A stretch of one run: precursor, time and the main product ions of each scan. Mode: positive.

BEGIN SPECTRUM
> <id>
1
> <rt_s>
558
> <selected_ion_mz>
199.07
mass, INTENSITY
80.90, 54
131.02, 90
156.02, 53
156.14, 18
157.04, 97
158.04, 63
182.04, 35
184.04, 999
185.05, 94
199.07, 991
END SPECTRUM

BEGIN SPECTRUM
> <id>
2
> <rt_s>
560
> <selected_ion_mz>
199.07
mass, INTENSITY
128.01, 24
130.02, 53
131.02, 100
142.02, 28
156.02, 33
157.04, 145
158.04, 116
184.04, 999
185.05, 87
199.07, 999
END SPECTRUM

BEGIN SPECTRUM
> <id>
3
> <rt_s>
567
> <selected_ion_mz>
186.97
mass, INTENSITY
77.96, 42
104.95, 999
118.86, 25
125.45, 25
134.96, 41
136.88, 52
151.91, 33
153.93, 50
154.90, 43
154.96, 32
155.46, 43
156.91, 43
167.91, 24
173.88, 30
186.92, 33
END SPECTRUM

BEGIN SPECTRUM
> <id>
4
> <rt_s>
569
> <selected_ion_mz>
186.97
mass, INTENSITY
73.88, 83
77.96, 274
78.97, 94
104.95, 999
123.95, 151
124.95, 102
125.45, 81
125.90, 67
125.95, 119
133.96, 144
134.88, 206
136.88, 456
137.89, 101
138.88, 176
138.90, 99
151.91, 97
152.90, 134
152.91, 152
153.90, 74
153.92, 304
154.90, 204
154.96, 146
155.92, 248
155.96, 122
156.89, 138
156.91, 128
158.91, 97
166.91, 103
167.91, 207
168.91, 87
168.95, 99
169.89, 215
170.92, 94
171.88, 176
178.95, 74
186.92, 92
END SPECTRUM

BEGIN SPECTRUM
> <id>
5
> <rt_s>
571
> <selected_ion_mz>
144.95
mass, INTENSITY
62.94, 53
70.90, 129
71.88, 73
72.88, 131
87.86, 54
88.87, 100
88.90, 50
88.92, 149
89.89, 74
90.90, 284
100.90, 61
108.91, 167
115.94, 204
116.44, 320
116.87, 656
116.93, 55
117.46, 92
117.94, 157
118.88, 92
121.92, 95
123.91, 54
123.95, 99
124.45, 105
124.97, 62
126.92, 56
132.89, 128
133.95, 75
134.88, 999
135.89, 74
136.88, 83
136.90, 69
138.88, 77
138.90, 60
END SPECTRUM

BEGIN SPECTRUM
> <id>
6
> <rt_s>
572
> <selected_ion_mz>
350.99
mass, INTENSITY
100.96, 47
104.95, 119
122.90, 31
147.94, 22
148.94, 71
149.94, 32
150.93, 34
151.91, 27
152.92, 100
153.92, 34
154.91, 60
164.92, 56
166.95, 57
168.95, 147
170.93, 63
178.95, 37
182.93, 52
185.92, 191
186.97, 42
187.92, 63
191.94, 53
192.93, 219
193.93, 29
194.93, 495
195.93, 39
196.93, 183
209.95, 74
210.95, 341
211.95, 49
212.95, 999
213.95, 70
214.94, 355
215.94, 24
230.96, 85
232.96, 33
272.96, 33
END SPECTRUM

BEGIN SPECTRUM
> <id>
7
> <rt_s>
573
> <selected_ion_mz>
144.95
mass, INTENSITY
57.88, 81
59.87, 92
61.96, 50
62.93, 102
70.90, 112
71.88, 44
72.88, 150
72.91, 47
77.96, 146
87.86, 49
88.92, 87
90.90, 191
92.90, 68
94.96, 55
106.88, 44
107.92, 49
108.88, 44
108.91, 76
115.44, 69
115.94, 121
116.44, 196
116.87, 482
116.93, 70
117.43, 96
117.93, 70
118.87, 50
118.88, 59
123.95, 56
125.45, 76
132.89, 49
133.88, 57
134.88, 999
136.88, 285
137.89, 162
138.88, 104
138.90, 55
END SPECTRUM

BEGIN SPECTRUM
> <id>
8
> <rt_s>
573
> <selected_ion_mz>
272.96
mass, INTENSITY
122.90, 97
124.90, 35
134.92, 38
140.91, 31
148.94, 163
150.93, 102
152.92, 279
153.92, 162
154.91, 86
155.92, 52
162.91, 48
164.92, 48
166.95, 122
167.91, 52
167.92, 48
168.95, 211
169.89, 71
170.93, 100
170.94, 112
171.88, 30
172.93, 59
178.95, 78
180.94, 34
182.93, 43
185.92, 999
187.92, 369
192.93, 115
194.93, 223
195.92, 100
196.93, 78
197.92, 51
210.95, 176
212.95, 437
213.95, 34
214.94, 134
230.96, 41
END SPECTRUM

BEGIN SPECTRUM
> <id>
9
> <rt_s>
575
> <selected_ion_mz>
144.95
mass, INTENSITY
57.88, 105
59.87, 40
61.96, 52
62.93, 170
70.90, 162
71.88, 52
72.88, 192
77.96, 194
88.87, 82
88.92, 93
89.89, 40
90.87, 44
90.90, 340
91.89, 39
92.90, 63
93.91, 40
94.96, 46
100.90, 74
106.88, 55
108.92, 68
115.94, 130
116.44, 193
116.87, 472
117.43, 48
117.93, 97
118.88, 39
123.95, 91
125.44, 75
132.89, 94
134.88, 999
136.88, 321
137.89, 99
138.88, 83
138.90, 104
139.89, 48
144.88, 51
END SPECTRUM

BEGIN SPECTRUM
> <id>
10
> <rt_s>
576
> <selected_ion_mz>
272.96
mass, INTENSITY
122.90, 95
124.90, 43
132.92, 104
134.92, 41
148.94, 409
149.94, 36
150.92, 118
150.93, 205
152.92, 271
153.92, 162
154.91, 93
155.92, 53
162.91, 53
164.92, 48
166.95, 305
167.91, 67
168.95, 236
169.89, 70
170.94, 103
170.94, 123
172.93, 56
177.91, 55
178.95, 72
182.93, 38
185.92, 999
186.92, 35
187.92, 367
192.93, 294
194.93, 217
195.92, 161
196.93, 77
197.92, 42
210.95, 417
211.95, 40
212.95, 412
214.94, 140
END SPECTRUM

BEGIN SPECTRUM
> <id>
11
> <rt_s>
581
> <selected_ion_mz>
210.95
mass, INTENSITY
76.95, 26
85.96, 89
86.05, 119
90.90, 41
94.96, 325
96.46, 57
99.44, 27
103.97, 182
106.96, 58
108.45, 417
109.94, 52
115.96, 698
116.95, 47
117.46, 999
117.96, 58
118.46, 40
123.95, 46
124.97, 676
125.47, 47
126.46, 104
130.93, 23
132.06, 95
132.92, 31
132.96, 22
132.99, 23
134.94, 26
135.88, 33
145.97, 114
150.92, 25
152.92, 39
153.93, 41
170.97, 60
171.87, 25
185.92, 86
185.97, 22
204.93, 48
END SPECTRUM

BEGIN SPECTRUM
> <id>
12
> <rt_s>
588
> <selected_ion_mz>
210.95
mass, INTENSITY
67.94, 35
69.02, 38
78.97, 93
85.95, 151
86.05, 262
94.96, 506
96.45, 43
99.41, 38
103.97, 228
106.96, 129
107.10, 34
108.45, 438
115.96, 803
117.46, 999
117.96, 38
118.02, 35
118.46, 33
118.95, 42
120.90, 38
123.95, 81
124.97, 469
126.46, 288
132.06, 129
132.92, 38
134.94, 48
144.95, 36
145.97, 188
150.92, 81
150.93, 85
152.90, 44
152.95, 44
168.93, 93
178.92, 54
179.92, 64
185.92, 59
192.93, 47
END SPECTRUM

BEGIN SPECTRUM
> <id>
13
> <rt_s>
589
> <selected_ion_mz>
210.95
mass, INTENSITY
67.88, 24
78.97, 32
85.95, 120
86.05, 306
87.45, 39
90.43, 38
94.96, 410
96.46, 55
99.44, 46
103.97, 170
106.96, 60
108.45, 311
108.95, 21
115.96, 451
116.11, 25
117.46, 999
118.46, 22
118.95, 23
123.95, 84
124.97, 419
126.45, 29
126.46, 85
132.06, 152
134.88, 32
134.92, 27
134.94, 27
145.97, 74
148.93, 25
150.92, 56
152.96, 41
166.95, 34
168.93, 71
179.92, 34
185.92, 46
195.91, 25
204.93, 45
END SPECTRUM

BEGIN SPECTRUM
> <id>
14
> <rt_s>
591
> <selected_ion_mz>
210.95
mass, INTENSITY
76.95, 27
78.97, 51
85.95, 138
86.05, 205
87.45, 29
94.96, 311
96.46, 45
99.44, 44
103.97, 167
108.45, 389
115.96, 408
116.95, 52
117.46, 999
117.62, 43
118.46, 49
123.95, 67
124.97, 501
126.46, 145
132.06, 161
132.92, 41
133.07, 28
134.88, 46
134.94, 40
145.97, 70
148.94, 32
150.91, 31
152.90, 28
152.95, 32
166.95, 32
168.93, 129
179.92, 74
180.95, 25
185.92, 39
192.93, 30
204.94, 25
210.94, 25
END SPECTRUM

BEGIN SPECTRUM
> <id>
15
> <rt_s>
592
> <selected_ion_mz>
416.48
mass, INTENSITY
100.96, 68
101.91, 45
154.95, 53
168.93, 43
170.93, 153
179.93, 277
197.95, 578
199.95, 65
200.93, 70
215.96, 999
216.96, 83
218.95, 84
236.96, 87
257.96, 435
258.90, 78
258.97, 90
259.95, 68
260.94, 67
262.96, 77
274.96, 50
275.97, 327
276.92, 184
276.96, 69
277.92, 48
277.97, 69
278.96, 323
279.95, 48
280.97, 149
292.97, 123
293.97, 58
294.93, 230
296.97, 116
298.99, 161
337.09, 486
338.10, 140
351.89, 79
END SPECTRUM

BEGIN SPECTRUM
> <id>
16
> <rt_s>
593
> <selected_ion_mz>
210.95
mass, INTENSITY
77.96, 58
78.97, 88
85.96, 170
86.05, 193
87.45, 50
90.44, 42
94.96, 486
96.46, 40
98.93, 40
99.45, 49
103.97, 128
108.45, 276
115.92, 42
115.96, 732
117.46, 999
122.95, 55
123.95, 341
124.97, 488
126.46, 140
132.07, 133
138.46, 42
144.95, 98
145.97, 93
146.97, 55
148.93, 44
150.92, 68
152.89, 65
152.96, 55
154.04, 40
160.97, 44
167.92, 43
168.93, 57
170.93, 46
185.93, 60
192.93, 41
200.99, 52
END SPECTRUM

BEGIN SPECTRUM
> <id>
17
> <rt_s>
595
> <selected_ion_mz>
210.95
mass, INTENSITY
76.95, 58
78.97, 90
85.95, 100
86.05, 337
94.96, 382
96.46, 83
98.93, 54
99.44, 58
103.97, 110
106.96, 49
108.45, 605
109.94, 52
115.96, 772
116.44, 59
117.46, 999
118.46, 55
123.95, 259
124.97, 555
125.47, 53
126.46, 156
132.06, 128
134.88, 83
138.91, 45
144.95, 53
145.97, 108
148.94, 69
150.92, 113
152.91, 59
153.90, 51
167.92, 108
168.93, 93
180.94, 59
185.92, 59
188.89, 61
195.92, 58
204.93, 58
END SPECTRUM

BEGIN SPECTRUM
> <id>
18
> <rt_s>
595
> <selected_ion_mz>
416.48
mass, INTENSITY
100.96, 58
136.93, 57
152.91, 78
152.93, 50
170.93, 54
179.93, 378
180.95, 77
197.95, 725
198.96, 90
199.94, 80
211.95, 48
212.95, 48
214.96, 48
215.96, 999
216.96, 60
217.96, 52
218.95, 71
236.96, 122
257.96, 468
258.90, 78
258.96, 80
259.96, 69
260.95, 95
262.97, 49
274.96, 66
275.97, 488
276.91, 121
276.97, 122
278.96, 290
280.97, 141
292.97, 190
294.93, 158
296.97, 138
298.98, 175
337.09, 830
338.09, 256
END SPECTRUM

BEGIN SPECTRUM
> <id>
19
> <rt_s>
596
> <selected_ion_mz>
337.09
mass, INTENSITY
98.93, 206
101.90, 412
102.92, 57
116.94, 167
119.92, 241
120.94, 36
134.96, 127
137.93, 130
138.95, 17
152.97, 54
155.95, 109
164.91, 26
176.96, 131
178.96, 92
179.93, 350
180.95, 42
181.93, 21
182.92, 45
182.98, 29
194.97, 301
195.98, 19
196.97, 173
197.95, 934
198.96, 81
199.95, 54
200.94, 42
200.99, 63
212.99, 155
214.98, 89
215.96, 999
216.98, 53
217.96, 47
256.98, 20
257.96, 58
275.97, 34
337.09, 22
END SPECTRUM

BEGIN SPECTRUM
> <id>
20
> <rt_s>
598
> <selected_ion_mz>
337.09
mass, INTENSITY
98.93, 221
101.90, 373
102.92, 37
116.94, 119
119.92, 184
134.96, 82
137.93, 110
152.97, 41
155.95, 107
164.91, 22
176.96, 126
178.96, 62
179.93, 347
180.95, 35
182.92, 23
182.98, 24
194.97, 260
195.98, 20
196.97, 163
197.95, 814
198.96, 108
199.94, 51
200.93, 36
200.99, 59
212.98, 143
213.99, 16
214.98, 69
215.96, 999
216.98, 57
217.96, 54
219.95, 21
233.97, 16
256.98, 18
257.96, 51
275.97, 37
337.09, 29
END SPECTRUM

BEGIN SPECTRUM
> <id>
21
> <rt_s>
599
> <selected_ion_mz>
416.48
mass, INTENSITY
100.96, 147
104.95, 64
154.95, 56
168.93, 68
170.93, 111
172.97, 50
179.93, 167
192.93, 72
197.95, 485
198.96, 120
199.95, 66
200.94, 43
210.95, 109
215.96, 999
216.96, 53
217.96, 66
236.95, 61
257.96, 471
258.97, 118
259.95, 60
260.95, 101
262.96, 72
275.97, 544
276.92, 70
276.96, 45
277.97, 93
278.96, 331
279.96, 53
280.97, 113
292.97, 81
294.93, 111
298.99, 82
337.09, 924
338.10, 188
339.10, 45
351.88, 54
END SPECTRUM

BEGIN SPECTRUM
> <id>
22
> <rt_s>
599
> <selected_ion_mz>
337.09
mass, INTENSITY
98.93, 195
101.90, 377
102.92, 38
116.94, 116
119.92, 191
120.94, 18
134.96, 86
137.93, 125
138.95, 19
152.97, 56
155.95, 70
176.96, 117
178.96, 71
179.93, 342
180.95, 53
181.93, 23
182.92, 33
182.98, 38
194.97, 259
195.97, 25
196.93, 18
196.97, 170
197.95, 825
198.96, 77
199.94, 43
200.93, 50
200.99, 56
212.99, 91
214.98, 75
215.96, 999
216.97, 47
217.96, 58
233.97, 18
257.96, 61
275.97, 18
337.09, 35
END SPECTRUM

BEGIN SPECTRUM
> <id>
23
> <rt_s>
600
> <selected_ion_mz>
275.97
mass, INTENSITY
90.90, 124
134.88, 293
135.89, 138
136.88, 311
136.93, 113
138.87, 132
143.90, 177
150.92, 214
152.90, 206
153.90, 120
153.92, 107
154.90, 177
154.91, 227
154.95, 108
155.92, 126
158.92, 768
158.97, 107
160.97, 99
168.93, 361
169.90, 117
170.95, 173
171.88, 101
172.94, 144
176.95, 106
183.92, 224
185.93, 299
186.92, 124
187.92, 999
194.97, 144
196.93, 170
197.91, 120
200.93, 132
212.95, 121
213.92, 133
214.94, 424
220.98, 108
END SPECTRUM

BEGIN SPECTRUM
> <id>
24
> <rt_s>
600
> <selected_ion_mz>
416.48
mass, INTENSITY
100.96, 55
104.94, 72
152.91, 57
154.95, 49
158.97, 50
170.92, 55
179.93, 177
180.95, 45
186.96, 52
197.95, 698
198.96, 76
215.96, 779
217.95, 108
218.95, 120
219.95, 77
234.94, 48
257.96, 348
258.96, 123
259.97, 43
260.95, 81
262.96, 76
275.97, 303
276.91, 48
276.96, 65
278.95, 274
280.97, 87
280.99, 84
286.86, 59
292.97, 80
294.93, 125
296.97, 65
298.98, 71
337.09, 999
338.09, 306
339.10, 74
351.89, 64
END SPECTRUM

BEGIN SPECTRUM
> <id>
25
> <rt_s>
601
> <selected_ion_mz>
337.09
mass, INTENSITY
98.93, 153
100.96, 22
101.90, 384
102.92, 45
116.94, 151
117.95, 15
119.92, 179
134.96, 92
137.93, 130
138.95, 21
152.97, 54
155.95, 77
176.96, 93
178.96, 63
179.93, 415
180.95, 55
182.92, 34
185.96, 18
194.97, 210
195.97, 15
196.93, 17
196.97, 128
197.95, 851
198.96, 94
199.94, 57
200.93, 39
200.99, 103
212.98, 112
213.98, 16
214.98, 66
215.96, 999
216.97, 40
217.95, 57
257.96, 47
275.97, 33
337.09, 33
END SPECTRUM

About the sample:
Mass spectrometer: impact HD
Run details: material: chemical mixture standard (5 uM); run type: standard
Title: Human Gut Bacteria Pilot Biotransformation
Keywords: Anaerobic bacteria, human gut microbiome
